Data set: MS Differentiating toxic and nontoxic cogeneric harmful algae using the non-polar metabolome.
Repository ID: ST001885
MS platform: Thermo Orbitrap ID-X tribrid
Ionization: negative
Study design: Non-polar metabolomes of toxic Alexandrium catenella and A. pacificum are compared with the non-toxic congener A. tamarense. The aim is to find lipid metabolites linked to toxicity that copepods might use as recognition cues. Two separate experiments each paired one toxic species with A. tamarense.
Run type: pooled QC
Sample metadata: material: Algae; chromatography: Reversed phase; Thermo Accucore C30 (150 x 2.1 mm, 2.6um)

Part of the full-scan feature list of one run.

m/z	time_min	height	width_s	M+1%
967.634	4.50	1.5e5	6	69
791.677	4.50	1.5e5	6	-
751.646	4.50	1.4e5	3	-
799.530	4.50	1.3e5	4	-
917.618	4.50	1.2e5	5	-
997.628	4.50	1.2e5	5	-
928.835	4.50	1.2e5	4	-
819.530	4.50	1.1e5	2	-
843.561	4.50	1.1e5	5	-
923.554	4.50	1.1e5	3	-
647.444	4.51	6.2e5	3	53
703.563	4.51	5.1e5	4	56
963.585	4.51	3.8e5	4	67
505.352	4.51	2.8e5	3	-
691.563	4.51	2.3e5	5	43
523.359	4.51	1.5e5	4	-
744.519	4.51	1.3e5	4	-
733.635	4.51	1.2e5	17	-
586.505	4.52	4.0e5	4	46
649.614	4.52	3.4e5	4	42
1155.987	4.52	2.9e5	4	74
771.451	4.52	2.7e5	3	43
678.612	4.52	2.6e5	6	23
1393.996	4.52	2.1e5	2	59
705.531	4.52	1.5e5	4	-
523.474	4.52	1.5e5	12	-
721.635	4.52	1.5e5	4	-
846.535	4.52	1.4e5	4	-
621.429	4.52	1.2e5	3	-
739.516	4.53	5.7e5	4	57
631.458	4.53	3.5e5	3	-
293.176	4.53	3.3e5	7	26
704.547	4.53	3.0e5	5	62
481.463	4.53	2.2e5	8	44
735.651	4.53	2.1e5	4	60
679.432	4.53	1.6e5	4	-
1178.956	4.53	1.4e5	3	82
763.682	4.53	1.1e5	9	-
875.553	4.54	5.2e5	5	63
1269.950	4.54	3.5e5	3	71
717.579	4.54	1.8e5	3	63
1299.949	4.54	1.4e5	3	-
749.666	4.54	1.3e5	10	-
551.034	4.54	1.1e5	8	-
675.465	4.55	6.7e5	6	38
844.595	4.55	5.7e5	3	44
940.614	4.55	4.4e5	6	56
811.464	4.55	1.9e5	3	-
813.480	4.55	1.6e5	6	-
862.597	4.55	1.4e5	4	-
674.467	4.55	1.4e5	8	-
388.097	4.55	1.4e5	4	-
815.514	4.55	1.1e5	6	-
803.197	4.55	1.1e5	3	-
387.097	4.55	5.3e5	4	9
971.554	4.55	4.3e5	4	65
314.078	4.55	2.5e5	4	-
1089.245	4.55	2.3e5	4	76
1486.106	4.55	1.6e5	5	61
1107.264	4.55	1.6e5	4	-
1029.596	4.55	1.5e5	6	-
240.060	4.56	4.3e5	5	-
1167.260	4.56	3.9e5	4	74
840.582	4.56	3.3e5	6	59
1297.943	4.56	2.1e5	6	104
224.028	4.56	2.0e5	4	-
166.040	4.56	1.6e5	4	-
1385.071	4.56	1.5e5	5	108
297.047	4.56	1.3e5	4	-
495.479	4.56	1.2e5	7	-
1323.942	4.56	1.1e5	3	76
713.532	4.57	2.8e5	6	50
953.529	4.57	1.3e5	6	-
953.652	4.58	1.8e5	4	51
555.441	4.58	1.5e5	8	48
800.590	4.59	7.0e5	5	40
788.545	4.59	2.4e5	6	45
647.500	4.59	2.0e5	6	43
965.493	4.59	1.3e5	3	-
966.496	4.59	1.3e5	3	-
493.463	4.59	1.2e5	11	-
1213.250	4.59	1.1e5	6	118
681.542	4.60	2.9e5	4	44
1502.085	4.60	1.6e5	3	64
774.573	4.61	2.1e5	3	44
576.499	4.61	1.9e5	3	52
844.594	4.62	3.3e5	2	-
694.509	4.62	3.0e5	6	29
790.532	4.62	1.5e5	5	-
707.558	4.63	4.8e5	7	37
887.520	4.63	3.3e5	4	48
798.610	4.63	2.8e5	6	64
844.571	4.63	2.5e5	5	46
690.493	4.63	2.3e5	5	42
1132.627	4.63	2.3e5	4	78
736.483	4.63	2.1e5	3	47
830.564	4.63	1.8e5	4	-
909.517	4.63	1.5e5	4	49
612.476	4.64	2.3e5	4	37
742.563	4.64	2.2e5	4	35
842.555	4.64	2.0e5	4	60
783.520	4.64	1.2e5	4	65
879.578	4.64	1.1e5	4	86
727.496	4.65	3.9e5	4	44
749.492	4.65	1.3e5	4	-
726.500	4.65	1.2e5	4	-
827.528	4.65	1.1e5	4	-
901.567	4.65	1.1e5	6	-
644.493	4.66	3.2e5	5	45
665.609	4.66	2.4e5	9	50
873.498	4.66	1.8e5	4	51
759.521	4.66	1.8e5	6	72
803.528	4.67	5.4e5	4	58
844.595	4.67	4.9e5	2	-
703.496	4.67	3.1e5	4	45
802.531	4.67	1.6e5	4	-
849.573	4.67	1.1e5	7	57
702.508	4.67	2.5e5	5	52
780.509	4.67	1.7e5	4	56
760.504	4.69	3.1e5	6	59
1075.624	4.69	2.3e5	6	-
1029.596	4.69	1.6e5	7	77
1656.162	4.69	1.6e5	4	119
1250.290	4.69	1.4e5	5	91
689.584	4.69	1.4e5	4	-
1311.081	4.69	1.1e5	4	73
1095.654	4.69	1.1e5	6	-
1214.025	4.70	4.6e5	4	70
1242.016	4.70	2.7e5	4	99
703.527	4.70	2.1e5	5	-
751.693	4.70	1.3e5	8	-
743.532	4.71	4.8e5	6	52
1110.965	4.71	1.9e5	3	54
673.520	4.71	1.8e5	5	-
677.515	4.71	1.7e5	4	30
896.699	4.71	1.3e5	4	45
656.506	4.71	1.1e5	4	-
1170.002	4.71	1.1e5	3	67
951.513	4.72	2.7e5	4	61
1249.289	4.72	1.4e5	4	-
798.512	4.72	1.3e5	6	-
1168.951	4.72	1.3e5	3	77
674.517	4.73	6.6e5	5	42
600.453	4.73	6.5e5	5	31
1097.880	4.73	3.1e5	3	54
1074.621	4.73	3.0e5	7	-
566.478	4.73	2.2e5	4	-
1365.057	4.73	2.0e5	3	92
173.435	4.73	1.9e5	4	-
784.496	4.73	1.3e5	6	61
780.521	4.73	1.3e5	6	-
668.440	4.73	1.1e5	3	46
497.025	4.73	1.1e5	6	-
692.547	4.74	4.1e5	5	47
733.574	4.74	3.8e5	5	39
669.436	4.74	3.0e5	5	36
646.472	4.74	2.2e5	5	28
704.547	4.74	1.7e5	3	-
717.568	4.74	1.3e5	3	-
658.508	4.75	5.3e5	5	40
1009.618	4.75	2.9e5	7	-
514.460	4.75	2.6e5	6	35
829.521	4.75	2.2e5	3	-
159.975	4.75	1.8e5	24	-
769.547	4.76	4.6e5	7	46
937.611	4.76	1.2e5	5	52
1173.911	4.76	1.1e5	3	-
795.563	4.77	2.2e5	6	-
939.911	4.77	1.1e5	3	-
924.657	4.78	4.3e5	5	55
1161.976	4.79	5.5e5	4	84
565.456	4.79	4.0e5	6	34
699.476	4.79	3.9e5	4	45
963.626	4.79	2.8e5	5	46
867.545	4.79	2.5e5	5	52
789.529	4.79	1.5e5	4	42
654.531	4.79	1.4e5	5	43
676.484	4.79	6.0e5	5	-
709.505	4.79	5.8e5	4	64
855.537	4.79	3.7e5	5	47
1085.945	4.79	1.4e5	4	80
1249.942	4.79	1.3e5	6	77
823.482	4.79	1.2e5	6	67
821.500	4.79	1.1e5	7	-
752.515	4.80	3.8e5	6	-
917.544	4.80	3.1e5	4	57
627.464	4.80	2.4e5	4	29
1124.660	4.80	2.1e5	4	75
686.477	4.80	1.8e5	4	54
856.579	4.80	1.6e5	3	37
679.624	4.80	1.6e5	11	50
923.525	4.80	1.4e5	5	42
1325.973	4.80	1.1e5	4	93
975.955	4.81	4.3e5	3	71
830.592	4.81	2.7e5	6	57
745.468	4.81	2.4e5	6	40
633.473	4.81	1.4e5	4	53
636.521	4.82	6.6e5	4	34
684.524	4.82	2.6e5	8	40
693.640	4.82	1.5e5	5	51
